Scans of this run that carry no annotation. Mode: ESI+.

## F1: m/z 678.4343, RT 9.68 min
1. 115.0733 / 142
2. 117.0866 / 188
3. 175.1297 / 168
4. 389.2430 / 201
5. 402.2533 / 143
6. 405.2292 / 128
7. 447.2780 / 199
8. 453.2803 / 134
9. 563.3646 / 136
10. 621.4063 / 135
11. 675.4116 / 260
12. 675.7664 / 167
13. 675.9158 / 186
14. 678.4343 / 10000

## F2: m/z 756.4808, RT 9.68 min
1. 108.0852 / 166
2. 117.0876 / 212
3. 133.0827 / 227
4. 195.1034 / 198
5. 367.2146 / 169
6. 497.3106 / 192
7. 681.4239 / 159
8. 697.4142 / 173
9. 702.4380 / 164
10. 707.4440 / 166
11. 708.4501 / 220
12. 753.4690 / 192
13. 754.1441 / 160
14. 756.4814 / 10000

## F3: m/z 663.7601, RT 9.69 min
1. 87.0441 / 235
2. 115.0717 / 208
3. 117.0873 / 474
4. 313.1942 / 215
5. 366.2213 / 181
6. 389.2376 / 192
7. 391.2213 / 238
8. 405.2318 / 216
9. 419.2448 / 225
10. 615.0584 / 195
11. 637.4005 / 199
12. 651.4045 / 208
13. 661.0781 / 294
14. 663.7585 / 10000

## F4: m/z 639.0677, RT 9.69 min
1. 89.0560 / 486
2. 115.0679 / 515
3. 117.0873 / 594
4. 131.0641 / 634
5. 410.2424 / 720
6. 447.2818 / 616
7. 468.2879 / 659
8. 534.3192 / 547
9. 614.7321 / 1358
10. 615.0765 / 641
11. 615.3877 / 483
12. 621.4045 / 486
13. 637.1606 / 529
14. 639.0652 / 10000

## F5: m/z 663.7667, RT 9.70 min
1. 99.0799 / 179
2. 108.0838 / 147
3. 175.1306 / 142
4. 233.1683 / 160
5. 374.2186 / 171
6. 419.2568 / 162
7. 431.2607 / 158
8. 447.2857 / 320
9. 521.3223 / 152
10. 593.3694 / 137
11. 660.9109 / 140
12. 661.0698 / 150
13. 661.4253 / 180
14. 663.7657 / 10000

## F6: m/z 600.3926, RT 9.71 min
1. 117.0892 / 319
2. 313.1955 / 247
3. 361.2120 / 236
4. 389.2442 / 309
5. 390.2367 / 166
6. 424.7661 / 215
7. 447.2903 / 165
8. 478.3002 / 191
9. 492.2798 / 195
10. 503.3061 / 172
11. 505.3264 / 409
12. 511.8203 / 176
13. 593.3820 / 220
14. 600.3923 / 10000

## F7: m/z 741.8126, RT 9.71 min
1. 99.0776 / 157
2. 133.0834 / 215
3. 343.2103 / 145
4. 388.2371 / 146
5. 439.2729 / 163
6. 483.2939 / 156
7. 490.3003 / 246
8. 490.7990 / 162
9. 687.7692 / 181
10. 712.4467 / 153
11. 738.7856 / 188
12. 739.1302 / 203
13. 739.4733 / 165
14. 741.8128 / 10000

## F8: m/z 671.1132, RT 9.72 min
1. 115.0730 / 4302
2. 117.0897 / 10000
3. 133.0831 / 5605
4. 173.0943 / 4968
5. 389.2453 / 5635
6. 409.2572 / 5747
7. 421.2328 / 4302
8. 425.2537 / 4285
9. 447.2867 / 7383
10. 454.2748 / 5063
11. 505.3245 / 5557
12. 512.3144 / 5352
13. 512.8184 / 4792
14. 648.7488 / 5762

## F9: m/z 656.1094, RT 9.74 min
1. 117.0886 / 6001
2. 151.0822 / 4854
3. 175.1333 / 4580
4. 313.1965 / 6050
5. 374.2279 / 5293
6. 377.2111 / 5015
7. 389.2470 / 8218
8. 403.2457 / 7104
9. 409.2601 / 4968
10. 432.2633 / 10000
11. 435.2523 / 4451
12. 447.2931 / 9141
13. 461.2863 / 6782
14. 653.4206 / 6685

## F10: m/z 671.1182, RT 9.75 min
1. 305.1536 / 5215
2. 313.1985 / 5439
3. 363.1938 / 10000
4. 389.2492 / 8809
5. 395.2439 / 5303
6. 396.2385 / 6831
7. 447.2902 / 5122
8. 454.7840 / 6045
9. 505.3328 / 6270
10. 512.3173 / 5215
11. 570.3661 / 5415
12. 648.7603 / 8403
13. 649.4233 / 5977
14. 669.0956 / 5283

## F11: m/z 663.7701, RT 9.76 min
1. 115.0753 / 164
2. 117.0894 / 143
3. 331.2010 / 120
4. 389.2491 / 257
5. 410.7662 / 117
6. 447.2878 / 197
7. 490.3037 / 184
8. 491.3090 / 141
9. 504.3034 / 137
10. 505.3281 / 193
11. 519.3248 / 118
12. 563.3730 / 173
13. 621.4122 / 218
14. 663.7697 / 10000

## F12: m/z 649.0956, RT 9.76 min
1. 108.0858 / 155
2. 117.0889 / 302
3. 313.1959 / 129
4. 331.2058 / 144
5. 351.2145 / 177
6. 389.2466 / 229
7. 409.2654 / 141
8. 410.2531 / 129
9. 447.2902 / 241
10. 449.2700 / 132
11. 505.3296 / 268
12. 526.3322 / 130
13. 563.3622 / 149
14. 649.0958 / 10000

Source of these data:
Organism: Mus musculus
Mass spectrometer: maXis
Sample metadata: treatment stage: Post-treatment; method: C18 reverse phase, positive ESI LC-MS/MS; treatment: 6SL in drinking water; material: feces; time: day after treatment: d16
